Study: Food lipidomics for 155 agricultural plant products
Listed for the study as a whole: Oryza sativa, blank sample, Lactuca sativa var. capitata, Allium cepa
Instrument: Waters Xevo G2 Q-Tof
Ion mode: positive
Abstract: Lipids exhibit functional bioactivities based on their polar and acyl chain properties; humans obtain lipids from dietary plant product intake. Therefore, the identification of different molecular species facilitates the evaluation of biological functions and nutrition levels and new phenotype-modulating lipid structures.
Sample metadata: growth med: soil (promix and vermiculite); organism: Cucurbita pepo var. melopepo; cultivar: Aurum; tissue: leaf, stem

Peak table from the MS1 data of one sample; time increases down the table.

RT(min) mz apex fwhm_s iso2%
10.12 1078.881 7.2e2 2 -
10.12 689.506 5.9e2 4 -
10.12 414.425 4.5e2 3 -
10.12 958.876 3.9e2 2 -
10.12 711.465 3.5e2 3 -
10.12 979.905 3.1e2 2 -
10.12 716.708 3.0e2 1 -
10.12 894.517 3.0e2 2 -
10.13 871.573 1.3e3 12 -
10.13 848.822 4.9e2 3 -
10.13 573.491 3.4e2 2 -
10.13 692.716 3.0e2 3 -
10.14 1049.908 8.2e2 4 -
10.14 1131.953 3.5e2 1 -
10.14 391.281 1.4e3 7 -
10.14 690.498 6.2e2 3 -
10.14 710.466 5.5e2 4 -
10.14 338.339 4.6e2 4 -
10.14 938.886 3.1e2 4 -
10.15 188.957 8.3e2 5 -
10.15 872.582 7.8e2 2 -
10.15 536.434 7.6e2 5 -
10.15 893.535 6.8e2 4 -
10.15 671.456 3.5e2 3 -
10.15 779.528 4.6e2 2 -
10.15 758.559 3.1e2 3 -
10.16 409.383 6.7e2 8 -
10.16 681.644 6.4e2 7 -
10.16 392.293 5.4e2 3 -
10.16 1090.910 4.0e2 4 -
10.16 927.851 3.4e2 4 -
10.17 1068.759 1.2e3 7 -
10.17 1048.912 9.9e2 6 -
10.17 190.961 6.7e2 4 -
10.17 1005.929 4.2e2 6 -
10.17 912.840 3.4e2 4 -
10.18 887.835 1.5e3 7 12
10.18 1105.933 9.9e2 6 -
10.18 1107.926 4.3e2 3 -
10.18 977.711 3.6e2 5 -
10.19 981.839 5.6e2 4 -
10.19 699.691 5.1e2 6 -
10.19 125.105 3.2e2 5 -
10.19 698.658 3.2e2 6 -
10.20 908.857 1.2e3 8 -
10.20 170.125 8.2e2 5 -
10.20 981.851 7.8e2 3 -
10.20 718.736 6.1e2 3 -
10.20 871.590 5.0e2 4 -
10.20 1050.932 4.1e2 3 -
10.20 912.867 3.8e2 4 -
10.21 836.816 7.1e2 4 -
10.21 837.833 5.0e2 2 -
10.21 1004.903 4.3e2 3 -
10.21 714.523 3.2e2 3 -
10.21 936.875 2.8e2 4 -
10.22 1049.891 6.3e2 7 -
10.22 909.889 5.4e2 2 -
10.22 976.730 3.8e2 5 -
10.22 279.166 3.2e2 4 -
10.23 1105.916 6.4e2 5 -
10.23 934.877 5.8e2 3 -
10.23 1131.916 3.5e2 7 -
10.24 1069.757 6.7e2 3 -
10.24 717.429 5.5e2 4 -
10.24 949.886 3.9e2 2 -
10.24 862.849 3.2e2 3 -
10.24 935.864 3.0e2 4 -
10.24 682.644 2.9e2 7 -
10.25 711.471 3.5e2 3 -
10.25 671.468 3.3e2 8 -
10.25 1005.896 3.2e2 3 -
10.25 1104.913 3.0e2 3 -
10.25 714.492 3.4e2 3 -
10.25 536.425 3.2e2 3 -
10.27 536.442 5.2e2 9 -
10.27 716.524 3.2e2 5 -
10.27 710.450 6.7e2 4 -
10.28 872.609 3.1e2 2 -
10.28 690.511 6.8e2 5 -
10.29 695.460 3.0e2 7 -
10.29 190.960 1.3e3 2 -
10.29 118.086 3.0e2 6 -
10.30 693.447 5.9e2 7 -
10.30 894.541 4.9e2 2 -
10.30 886.865 3.4e2 2 -
10.30 1105.933 6.7e2 2 -
10.30 756.551 6.7e2 16 -
10.31 907.523 3.9e2 4 -
10.31 1245.074 3.8e2 4 -
10.32 689.491 8.7e2 4 -
10.32 392.287 7.4e2 3 -
10.32 758.558 3.6e2 1 -
10.32 149.931 8.7e2 7 -
10.32 573.491 3.6e2 4 -
10.33 710.485 6.2e2 7 -
10.33 977.883 6.2e2 2 -
10.33 712.482 5.8e2 2 -
10.33 129.102 5.6e2 8 -
10.33 171.152 5.0e2 4 -
10.33 871.565 1.1e3 2 -
10.35 900.863 3.9e2 2 -
10.35 409.383 6.8e2 8 -
10.36 927.876 1.2e3 1 -
10.36 409.379 8.5e2 3 -
10.36 873.580 5.6e2 1 -
10.36 778.533 4.0e2 3 -
10.36 1132.946 3.2e2 2 -
10.36 871.575 9.5e2 3 -
10.36 695.482 4.1e2 1 -
10.36 711.475 3.3e2 4 -
10.37 688.484 1.3e3 4 -
10.37 960.920 3.3e2 3 -
10.37 188.956 9.3e2 8 -
10.37 536.435 9.2e2 2 -
10.37 667.704 3.5e2 2 -
10.37 962.877 3.0e2 2 -
10.38 907.534 3.1e2 2 -
10.38 695.455 3.1e2 4 -
10.38 666.717 9.5e2 1 -
10.38 961.897 6.4e2 3 -
10.38 1107.911 5.6e2 2 -
10.38 850.837 5.4e2 2 -
10.38 954.895 2.9e2 2 -
10.39 977.701 4.6e2 2 -
10.39 894.882 3.5e2 3 -
10.39 190.958 8.1e2 4 -
10.39 898.864 6.0e2 3 -
10.39 710.488 5.6e2 3 -
10.39 952.869 3.4e2 3 -
10.39 714.510 2.9e2 2 -
10.39 1016.906 4.2e2 1 -
10.40 693.441 4.3e2 2 -
10.40 968.908 3.4e2 5 -
10.40 1105.922 6.8e2 7 -
10.40 968.885 6.7e2 2 -
10.40 778.545 5.3e2 1 -
10.41 169.133 3.8e2 2 -
10.41 410.386 2.9e2 6 -
10.41 976.869 2.9e2 1 -
10.41 573.486 2.8e2 2 -
10.41 391.282 1.4e3 7 -
10.41 149.024 9.6e2 10 -
10.41 672.463 6.9e2 1 -
10.41 712.491 5.5e2 13 -
10.41 967.885 4.6e2 4 -
10.41 757.535 3.4e2 4 -
10.41 711.494 3.3e2 3 -
10.41 1015.727 3.0e2 2 -
10.42 1018.768 4.5e2 1 -
10.42 976.715 3.4e2 4 -
10.42 427.378 3.3e2 2 -
10.42 977.689 5.2e2 1 -
10.42 613.559 4.6e2 3 -
10.42 171.141 4.3e2 2 -
10.42 673.481 3.0e2 1 -
10.42 952.886 1.1e3 3 -
10.42 871.574 9.8e2 1 -
10.42 149.021 7.3e2 2 -
10.42 967.902 4.5e2 3 -
10.42 898.846 4.0e2 3 -
10.43 190.959 7.5e2 2 -
10.43 1017.918 4.6e2 5 -
10.43 898.891 3.6e2 2 -
10.43 241.201 3.6e2 3 -
10.43 1017.738 3.4e2 3 -
10.43 692.737 3.4e2 1 -
10.43 913.865 6.7e2 7 -
10.43 714.499 4.3e2 4 -
10.44 912.868 6.1e2 4 -
10.44 977.906 4.3e2 2 -
10.44 1106.915 4.1e2 5 -
10.44 954.898 3.7e2 5 -
10.44 895.537 3.0e2 4 -
10.44 975.707 5.6e2 5 -
10.44 712.501 5.5e2 2 -
10.44 338.341 4.1e2 5 -
10.44 392.281 4.1e2 3 -
10.44 575.502 3.0e2 8 -
10.45 536.430 4.7e2 6 -
10.45 784.760 4.5e2 3 -
10.45 872.605 4.4e2 2 -
10.45 976.900 3.4e2 1 -
10.45 715.503 3.1e2 1 -
10.45 149.932 9.9e2 16 -
10.45 784.744 6.6e2 4 -
10.45 929.864 4.6e2 2 -
10.45 1004.751 3.7e2 5 -
10.46 690.500 8.9e2 5 -
10.46 912.822 7.5e2 2 -
10.46 730.743 4.2e2 2 -
10.46 692.723 3.6e2 2 -
10.46 922.891 3.4e2 1 -
10.46 171.148 3.0e2 3 -
10.46 688.489 1.5e3 23 -
10.46 619.610 6.6e2 5 -
10.46 714.511 4.5e2 3 -
10.47 1006.739 9.3e2 3 -
10.47 954.877 6.3e2 5 -
10.47 917.863 5.4e2 3 -
10.47 824.812 3.8e2 2 -
10.47 757.570 3.6e2 3 -
10.47 296.257 2.9e2 3 -
10.47 190.958 9.1e2 5 -
10.47 953.891 7.0e2 8 -
10.47 1105.902 6.7e2 3 -
10.47 919.814 4.1e2 1 -
10.47 957.917 3.9e2 4 -
10.48 871.545 5.7e2 5 -
10.48 825.820 4.0e2 4 -
10.48 758.566 3.5e2 4 -
10.48 620.622 3.1e2 4 -
10.49 1003.757 3.7e2 4 -
10.49 1017.936 3.5e2 4 -
10.49 279.166 3.2e2 4 -
10.50 955.899 1.3e3 5 -
10.50 986.902 3.2e2 3 -
10.51 710.469 8.1e2 9 -
10.51 824.828 6.5e2 2 -
10.51 778.539 4.6e2 2 -
10.51 713.469 2.8e2 4 -
10.52 1005.721 5.2e2 4 -
10.52 1021.952 2.9e2 6 -
10.52 1069.784 3.4e2 3 -
10.52 1107.914 3.4e2 2 -
10.53 1067.768 4.9e2 4 -
10.53 694.457 3.0e2 2 -
10.53 893.540 6.6e2 2 -
10.53 1106.936 6.0e2 2 -
10.53 981.889 5.5e2 1 -
10.53 872.571 5.4e2 3 -
10.53 689.494 5.1e2 1 -
10.53 171.152 4.4e2 1 -
10.54 170.127 1.2e3 3 -
10.54 537.426 5.0e2 1 -
10.54 392.287 4.5e2 2 -
10.54 956.903 7.5e2 2 -
10.54 757.556 3.5e2 4 -
10.55 693.432 3.7e2 4 -
10.55 188.958 9.0e2 11 -
10.55 1069.766 7.4e2 1 -
10.55 719.759 4.7e2 2 -
10.55 241.201 4.2e2 2 -
10.55 171.147 3.9e2 2 -
10.55 714.504 3.9e2 2 -
10.55 1068.763 3.8e2 2 -
10.55 986.905 3.2e2 3 -
10.55 170.131 1.1e3 1 -
10.55 1019.922 6.7e2 4 -
10.55 279.155 5.1e2 4 -
10.55 981.915 4.0e2 2 -
10.56 1007.945 4.0e2 3 -
10.56 780.545 3.6e2 2 -
10.56 1008.923 3.1e2 2 -
10.56 893.555 4.5e2 2 -
10.56 824.801 4.0e2 1 -
10.56 671.465 3.9e2 2 -
10.56 1251.150 3.7e2 1 -
10.57 391.283 1.4e3 5 -
10.57 968.907 1.0e3 2 -
10.57 573.489 3.8e2 8 -
10.57 981.930 3.7e2 4 -
10.57 199.169 3.2e2 2 -
10.57 537.456 2.9e2 3 -
10.58 872.559 6.2e2 2 -
10.58 756.559 5.7e2 2 -
10.58 712.495 5.0e2 3 -
10.58 1069.740 3.0e2 2 -
10.58 1249.122 2.9e2 4 -
10.58 1133.947 4.6e2 4 -
10.59 689.482 5.6e2 3 -
10.59 690.481 4.1e2 3 -
10.59 871.564 1.0e3 4 -
10.59 338.338 5.2e2 3 -
10.59 695.456 3.6e2 5 -
10.60 1057.783 5.6e2 2 -
10.60 1055.762 4.4e2 3 -
10.60 241.202 3.9e2 2 -
10.60 1271.133 3.1e2 2 -
10.61 410.382 4.4e2 4 -
10.61 714.502 5.4e2 4 -
10.61 940.890 3.1e2 2 -
10.61 718.761 2.8e2 3 -
10.62 391.277 1.4e3 3 -
10.62 953.902 1.2e3 3 -
10.62 409.381 8.5e2 6 -
10.62 894.520 3.7e2 1 -
10.62 690.499 5.6e2 2 -
10.62 209.082 3.5e2 1 -
10.62 1272.081 3.3e2 2 -
10.63 978.913 9.6e2 2 -
10.63 1007.918 7.0e2 2 -
10.63 536.435 5.2e2 2 -
10.63 1105.902 4.8e2 1 -
10.63 915.868 4.1e2 2 -
10.63 954.891 8.2e2 4 -
10.63 689.493 7.8e2 8 -
10.63 241.206 4.6e2 1 -
10.63 279.164 4.2e2 3 -
10.64 1008.921 6.8e2 4 -
10.64 1134.951 3.7e2 2 -
10.64 690.513 7.9e2 2 -
10.64 1030.944 5.7e2 2 -
10.64 716.530 4.4e2 2 -
10.64 171.144 4.0e2 2 -
10.64 1006.911 3.6e2 2 -
10.65 914.865 1.5e3 3 -
10.65 954.912 6.6e2 2 -
10.65 872.564 4.6e2 2 -
10.66 147.930 1.1e3 6 -
10.66 936.895 1.0e3 4 -
10.66 409.386 9.0e2 5 -
10.66 171.149 6.5e2 3 -
10.66 1105.924 4.4e2 2 -
10.66 410.387 4.1e2 2 -
10.66 893.537 6.6e2 3 -
10.66 693.453 5.9e2 2 -
10.66 118.089 4.1e2 2 -
10.66 1133.948 3.9e2 3 -
10.67 170.130 1.0e3 12 -
10.67 147.932 8.9e2 14 -
10.67 1128.080 5.4e2 2 -
10.67 338.340 5.2e2 2 -
10.67 937.884 5.2e2 2 -
10.67 125.106 3.7e2 3 -
10.67 1008.941 3.6e2 1 -
10.67 149.024 1.3e3 3 -
10.68 967.876 3.4e2 2 -
10.68 693.445 3.8e2 2 -
10.68 1129.052 3.7e2 4 -
10.68 1133.972 3.1e2 2 -
10.69 811.596 4.5e2 1 -
10.69 147.938 3.8e2 2 -
10.69 917.842 3.4e2 2 -
10.69 714.508 3.1e2 3 -
10.69 915.893 6.3e2 3 -
10.69 392.281 4.8e2 2 -
10.69 241.207 3.4e2 2 -
10.69 770.777 3.4e2 4 -
10.70 391.283 1.5e3 5 -
10.70 864.854 1.2e3 4 -
10.70 409.382 9.6e2 5 -
10.70 978.883 5.2e2 1 -
10.70 171.152 4.6e2 2 -
10.70 977.933 4.1e2 1 -
10.70 1128.099 4.1e2 2 -
10.70 955.891 3.9e2 3 -
10.70 1217.936 3.3e2 5 -
10.70 167.034 5.4e2 7 -
10.70 716.520 3.5e2 2 -
10.70 962.903 2.9e2 4 -
10.70 693.418 6.5e2 2 -
10.70 893.546 4.8e2 3 -
10.70 1133.944 4.2e2 3 -
10.70 410.391 4.1e2 2 -
10.71 1127.047 1.2e3 3 -
10.71 865.851 7.7e2 4 -
10.71 118.085 3.0e2 8 -
10.71 979.865 2.8e2 2 -
10.71 864.871 6.2e2 3 -
10.71 573.498 5.3e2 3 -
10.71 111.091 4.2e2 1 -
10.71 695.458 3.0e2 5 -
10.71 1164.115 2.8e2 2 -
10.72 712.487 5.8e2 6 -
10.72 690.518 4.8e2 2 -
10.72 149.932 9.7e2 14 -
10.72 710.479 5.4e2 4 -
10.72 978.857 4.5e2 2 -
10.72 1129.073 4.4e2 3 -
10.72 1274.119 3.0e2 3 -
10.73 693.439 6.1e2 3 -
10.73 864.840 6.6e2 3 -
10.73 536.439 5.2e2 4 -
10.73 714.507 3.0e2 1 -
10.73 938.930 3.0e2 1 -
10.73 873.589 2.9e2 4 -
10.73 811.629 2.8e2 2 -
10.74 190.956 7.5e2 2 -
10.74 689.483 3.7e2 4 -
10.74 890.861 3.8e2 4 -
10.74 690.499 6.7e2 2 -
10.74 756.551 6.6e2 1 -
10.74 188.949 4.6e2 1 -
10.74 1018.908 4.0e2 2 -
10.74 955.903 3.3e2 3 -
10.75 671.468 3.8e2 4 -
10.75 778.539 3.7e2 2 -
10.75 872.581 6.3e2 3 -
10.75 129.106 3.9e2 1 -
10.75 1245.043 3.8e2 2 -
10.75 766.657 3.7e2 1 -
10.76 688.478 9.3e2 2 -
10.76 1273.102 4.5e2 2 -
10.76 710.476 5.6e2 2 -
10.76 693.451 3.2e2 2 -
10.76 892.553 3.2e2 2 -
10.77 745.764 1.2e3 3 -
10.77 392.283 5.2e2 2 -
10.77 890.882 5.1e2 3 -
